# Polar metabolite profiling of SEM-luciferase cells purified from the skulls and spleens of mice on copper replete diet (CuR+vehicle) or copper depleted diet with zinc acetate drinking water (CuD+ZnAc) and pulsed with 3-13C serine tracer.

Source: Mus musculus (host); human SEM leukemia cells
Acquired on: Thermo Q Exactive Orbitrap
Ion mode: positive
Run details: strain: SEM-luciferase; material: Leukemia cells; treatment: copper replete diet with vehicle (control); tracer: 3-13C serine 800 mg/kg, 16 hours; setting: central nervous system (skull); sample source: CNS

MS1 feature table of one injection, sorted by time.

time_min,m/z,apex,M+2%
8.58,80.049,4.9e5,-
8.58,772.128,4.8e5,-
8.60,493.043,7.9e5,-
8.60,447.095,5.5e5,-
8.60,669.094,4.6e5,-
8.62,131.046,1.1e6,-
8.62,663.089,8.9e5,-
8.62,353.008,8.7e5,-
8.62,192.023,8.4e5,-
8.62,661.047,8.3e5,-
8.62,351.017,5.2e5,-
8.62,278.078,4.8e5,-
8.62,514.051,4.1e5,-
8.64,500.049,1.1e6,-
8.64,136.063,1.1e6,-
8.64,776.149,8.2e5,-
8.64,536.058,7.4e5,-
8.64,156.041,6.4e5,-
8.64,754.110,5.6e5,-
8.64,712.117,4.8e5,-
8.66,118.061,8.0e5,-
8.66,349.001,3.9e5,-
8.66,124.058,3.8e5,-
8.66,103.062,3.7e5,-
8.68,372.052,1.2e6,-
8.68,828.140,1.2e6,-
8.68,317.070,8.7e5,-
8.68,667.051,5.5e5,-
8.68,117.065,5.5e5,-
8.68,353.091,4.2e5,-
8.68,711.006,4.2e5,-
8.70,86.096,6.5e5,-
8.70,271.069,4.9e5,-
8.70,91.713,4.6e5,-
8.72,110.057,9.0e5,-
8.72,546.066,8.2e5,-
8.72,943.161,6.5e5,-
8.72,353.079,5.2e5,-
8.72,425.022,4.5e5,-
8.73,207.056,6.7e5,-
8.73,431.094,6.2e5,-
8.73,213.096,6.1e5,-
8.73,651.075,5.9e5,-
8.73,395.139,5.8e5,-
8.73,75.031,4.2e5,-
8.73,584.112,3.6e5,-
8.73,255.040,3.6e5,-
8.73,420.310,3.3e5,-
8.75,513.048,1.1e6,-
8.75,389.102,8.7e5,-
8.75,830.181,8.5e5,-
8.75,476.134,7.0e5,-
8.75,552.071,6.9e5,-
8.75,107.053,6.3e5,-
8.75,532.350,5.5e5,-
8.75,339.092,4.2e5,-
8.75,655.103,3.9e5,-
8.75,71.072,3.3e5,-
8.75,120.101,3.1e5,-
8.77,184.091,8.4e5,-
8.77,427.081,5.0e5,-
8.79,184.089,1.0e6,-
8.79,421.088,1.0e6,-
8.79,184.051,6.7e5,-
8.79,548.107,6.0e5,-
8.79,298.028,3.6e5,-
8.79,265.072,3.5e5,-
8.79,80.973,2.1e5,-
8.81,410.051,5.7e5,-
8.81,184.097,5.5e5,-
8.81,359.152,5.1e5,-
8.83,176.094,8.0e5,-
8.83,448.079,6.9e5,-
8.83,161.080,6.4e5,-
8.83,538.100,6.2e5,-
8.83,86.096,5.8e5,-
8.83,403.008,5.4e5,-
8.83,148.079,4.5e5,-
8.83,482.375,4.2e5,-
8.83,164.091,3.9e5,-
8.83,550.049,2.7e5,-
8.83,362.069,2.5e5,-
8.85,178.106,9.5e5,-
8.85,184.046,6.1e5,-
8.85,272.164,5.6e5,-
8.85,184.102,4.9e5,-
8.85,158.092,4.9e5,-
8.85,264.039,3.8e5,-
8.85,663.419,3.6e5,-
8.85,274.095,3.4e5,-
8.85,391.139,3.3e5,-
8.85,446.043,3.1e5,-
8.85,161.128,3.0e5,-
8.85,91.714,2.5e5,-
8.87,70.065,1.2e6,-
8.87,271.096,5.7e5,-
8.87,363.170,4.8e5,-
8.87,538.010,4.6e5,-
8.87,493.033,3.8e5,-
8.87,111.055,3.5e5,-
8.87,354.320,2.8e5,-
8.89,74.023,1.2e6,-
8.89,200.102,1.1e6,-
8.89,160.073,1.0e6,-
8.89,141.065,8.8e5,-
8.89,214.057,3.2e5,-
8.89,160.082,2.9e5,-
8.89,157.079,2.8e5,-
8.89,381.132,2.5e5,-
8.89,112.086,1.9e5,-
8.91,345.089,8.2e5,-
8.91,722.476,7.1e5,-
8.91,234.151,6.7e5,-
8.91,681.134,6.1e5,-
8.91,445.357,5.4e5,-
8.91,548.999,4.3e5,-
8.91,324.031,4.1e5,-
8.91,449.090,3.5e5,-
8.91,318.163,2.5e5,-
8.93,133.097,6.6e5,-
8.93,437.067,6.1e5,-
8.93,157.060,4.9e5,-
8.93,76.458,4.7e5,-
8.93,806.094,4.7e5,-
8.93,130.097,4.5e5,-
8.93,76.457,4.5e5,-
8.93,300.081,3.7e5,-
8.93,132.101,3.5e5,-
8.93,835.076,3.1e5,-
8.93,526.398,2.8e5,-
8.94,176.096,6.4e5,-
8.94,458.281,4.0e5,-
8.94,307.067,3.7e5,-
8.94,106.086,2.0e5,-
8.94,124.039,1.9e5,-
8.96,529.014,1.1e6,-
8.96,336.312,4.6e5,-
8.96,850.042,4.1e5,-
8.96,584.110,3.1e5,-
8.96,405.176,2.9e5,-
8.98,340.972,3.5e5,-
8.98,177.032,3.0e5,-
8.98,302.008,3.0e5,-
8.98,459.047,2.6e5,-
9.00,563.088,6.2e5,-
9.00,487.051,5.0e5,-
9.00,126.266,4.0e5,-
9.00,117.073,3.3e5,-
9.00,343.998,3.0e5,-
9.00,212.163,2.3e5,-
9.02,542.991,1.1e6,-
9.02,376.007,9.7e5,-
9.02,454.093,6.5e5,-
9.02,613.126,6.3e5,-
9.02,272.993,5.9e5,-
9.02,306.047,5.2e5,-
9.02,302.052,4.4e5,-
9.02,482.376,4.4e5,-
9.02,505.339,3.6e5,-
9.02,184.045,3.4e5,-
9.02,317.042,3.2e5,-
9.02,150.026,2.9e5,-
9.02,812.582,2.4e5,-
9.02,488.012,2.0e5,-
9.02,752.483,1.9e5,-
9.04,863.041,1.0e6,-
9.04,620.403,4.7e5,-
9.04,182.164,4.6e5,-
9.04,284.043,4.2e5,-
9.04,227.180,3.5e5,-
9.04,394.331,3.4e5,-
9.04,360.992,3.3e5,-
9.04,168.157,2.5e5,-
9.04,161.128,2.4e5,-
9.04,263.068,1.8e5,-
9.06,505.069,1.1e6,-
9.06,230.061,7.3e5,-
9.06,502.035,4.2e5,-
9.06,398.060,4.1e5,-
9.06,530.073,3.2e5,-
9.06,518.223,3.2e5,-
9.06,396.177,2.7e5,-
9.06,244.159,2.6e5,-
9.06,105.104,2.5e5,-
9.06,712.977,2.4e5,-
9.06,387.168,2.2e5,-
9.06,205.189,2.0e5,-
9.06,280.153,2.0e5,-
9.08,538.044,1.1e6,-
9.08,345.018,9.9e5,-
9.08,528.989,9.3e5,62
9.08,390.968,7.8e5,-
9.08,392.965,7.3e5,-
9.08,378.050,7.2e5,-
9.08,505.100,3.1e5,-
9.08,435.194,3.1e5,-
9.08,344.212,3.1e5,-
9.08,461.332,2.6e5,-
9.08,193.158,2.5e5,-
9.08,227.209,2.4e5,-
